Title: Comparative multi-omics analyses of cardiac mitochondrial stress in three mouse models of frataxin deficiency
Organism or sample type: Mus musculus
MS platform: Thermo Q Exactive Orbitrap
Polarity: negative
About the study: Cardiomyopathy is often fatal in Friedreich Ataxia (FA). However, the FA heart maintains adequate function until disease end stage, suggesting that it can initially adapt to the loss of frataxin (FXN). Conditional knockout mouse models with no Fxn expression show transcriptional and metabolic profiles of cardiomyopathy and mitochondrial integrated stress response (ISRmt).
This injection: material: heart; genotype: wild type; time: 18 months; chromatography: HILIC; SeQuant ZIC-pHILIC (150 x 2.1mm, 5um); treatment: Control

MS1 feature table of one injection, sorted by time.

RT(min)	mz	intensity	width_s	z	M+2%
7.36	185.043	3.6e4	14	-	-
7.38	513.083	3.1e4	20	-	-
7.38	131.084	2.7e4	6	-	-
7.38	371.058	2.6e4	19	-	-
7.40	130.082	4.0e4	10	-	-
7.40	388.159	2.9e4	9	-	-
7.40	215.065	2.8e4	6	-	-
7.40	188.046	2.6e4	6	-	-
7.43	212.090	1.4e5	11	-	-
7.43	82.954	3.4e4	10	-	-
7.45	234.135	5.9e4	10	-	-
7.45	147.066	3.9e4	13	-	-
7.47	160.061	1.6e5	12	-	-
7.47	246.981	9.7e4	68	-	-
7.47	242.065	5.8e4	10	-	-
7.47	131.054	4.0e4	12	-	-
7.49	149.989	3.8e4	60	-	-
7.51	145.051	3.9e5	12	1	-
7.51	204.970	5.6e4	41	-	-
7.53	148.007	4.7e4	13	-	-
7.53	196.061	3.4e4	13	-	-
7.55	248.058	2.6e4	26	-	-
7.58	223.020	2.3e5	84	-	-
7.58	169.062	2.0e5	12	1	-
7.58	181.009	1.0e5	45	-	-
7.58	248.021	6.6e4	10	-	-
7.60	250.996	5.2e4	12	-	-
7.62	136.999	3.3e5	150	-	-
7.62	122.025	1.5e5	45	-	-
7.62	358.045	6.9e4	10	-	-
7.62	216.088	5.4e4	14	-	-
7.62	141.023	3.5e4	155	-	-
7.62	119.039	3.1e4	28	-	-
7.62	340.034	3.0e4	16	-	-
7.64	168.005	7.3e4	12	-	-
7.64	382.045	2.7e4	12	-	-
7.66	190.018	1.7e5	13	-	-
7.68	175.025	3.8e4	19	-	-
7.71	173.045	8.9e4	15	-	-
7.71	292.031	4.1e4	40	-	-
